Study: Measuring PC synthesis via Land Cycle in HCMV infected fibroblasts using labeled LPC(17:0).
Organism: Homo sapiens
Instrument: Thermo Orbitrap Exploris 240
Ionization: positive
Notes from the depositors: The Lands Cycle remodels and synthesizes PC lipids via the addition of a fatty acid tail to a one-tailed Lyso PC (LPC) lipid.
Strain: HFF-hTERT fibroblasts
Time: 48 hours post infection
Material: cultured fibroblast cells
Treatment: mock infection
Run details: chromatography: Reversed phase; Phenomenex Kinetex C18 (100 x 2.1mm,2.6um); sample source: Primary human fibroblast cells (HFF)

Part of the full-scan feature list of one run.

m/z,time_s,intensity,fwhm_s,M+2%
865.4974,378,1.1e5,8,-
802.5591,378,8.8e4,7,-
566.4181,378,7.6e4,4,-
1091.8289,378,7.3e4,4,-
669.5228,378,6.8e4,6,-
819.5146,378,5.3e4,7,-
804.6114,378,3.7e5,9,16
761.5310,378,2.3e5,6,17
717.5541,378,1.8e5,6,-
801.5834,378,1.5e5,21,-
325.2738,378,1.4e5,9,-
814.5587,378,1.1e5,8,-
722.5329,378,1.1e5,7,-
809.6427,378,1.0e5,7,-
803.5223,378,8.8e4,6,-
566.4545,378,7.9e4,9,-
738.6095,378,6.2e4,5,-
783.5148,379,4.0e5,7,17
778.5599,379,3.7e5,6,14
521.4395,379,3.2e5,15,-
805.4969,379,1.5e5,7,-
780.5405,379,7.5e4,23,-
743.5222,379,6.9e4,6,-
716.2294,379,6.9e4,6,-
660.4921,379,6.6e4,16,-
1036.6781,379,6.3e4,3,-
522.4879,380,8.5e4,9,-
835.5333,380,2.4e5,6,25
524.4051,380,9.7e4,4,-
532.9184,380,9.7e4,4,-
421.3293,380,5.3e4,4,-
852.5598,381,6.3e5,6,16
857.5153,381,4.9e5,6,25
721.6454,381,3.8e5,8,13
575.5035,381,3.8e5,7,-
879.4972,381,1.9e5,6,-
793.6115,381,1.7e5,14,-
888.5592,381,1.3e5,8,-
1047.8027,381,1.1e5,4,-
900.5598,381,8.1e4,6,-
1251.7554,381,7.5e4,4,-
399.3634,381,7.5e4,4,-
481.3761,381,7.5e4,5,-
873.4825,381,6.5e4,6,-
381.3518,381,6.1e4,3,-
399.3471,381,5.8e4,5,-
936.6536,381,5.1e4,5,-
799.6407,381,6.3e5,3,15
800.5799,381,3.3e5,20,-
714.5072,381,3.3e5,11,-
788.5801,381,3.1e5,13,-
876.5592,381,2.8e5,5,-
560.5150,381,2.6e5,3,-
572.4886,381,2.0e5,13,-
663.5438,381,1.8e5,6,-
724.4893,381,1.1e5,14,-
767.5954,381,9.5e4,11,-
544.4574,381,9.3e4,11,-
903.4964,381,9.1e4,3,-
369.3515,381,8.3e4,4,-
387.2637,381,7.7e4,6,-
1229.7730,381,7.1e4,3,-
893.5146,381,6.6e4,8,-
796.6527,381,6.2e4,4,-
459.3946,381,5.6e4,3,-
524.4673,381,5.5e4,6,-
826.5594,381,5.4e4,8,-
582.2071,381,5.4e4,3,-
697.5254,382,6.4e5,7,-
881.5141,382,1.8e5,5,23
599.5037,382,1.1e5,7,-
1006.6677,382,6.0e4,3,-
694.5229,382,5.5e4,3,-
504.4164,382,5.3e4,12,-
1090.6677,383,1.2e5,4,-
1072.6573,383,9.9e4,5,-
1263.7555,383,9.6e4,4,-
592.4702,383,9.3e4,10,-
1114.6466,383,6.7e4,4,-
342.2721,383,5.5e4,14,-
771.5145,383,2.4e5,7,-
749.5299,383,1.3e5,4,-
1241.7722,383,1.2e5,3,-
712.4888,383,1.2e5,12,-
765.5132,383,9.2e4,7,-
1041.7048,383,7.6e4,4,-
1205.7490,383,7.1e4,3,-
373.3677,383,6.4e4,4,-
1150.0600,383,5.8e4,6,-
777.5399,383,5.6e4,5,-
766.5598,384,1.7e5,6,-
395.3496,384,1.5e5,4,-
1183.7678,384,1.1e5,4,-
502.3927,384,9.6e4,4,-
793.4970,384,8.1e4,7,-
313.2738,384,7.8e4,11,-
1003.7766,385,1.8e5,4,-
864.5584,385,1.7e5,6,-
878.6188,385,7.2e4,3,-
900.6023,385,6.2e4,3,-
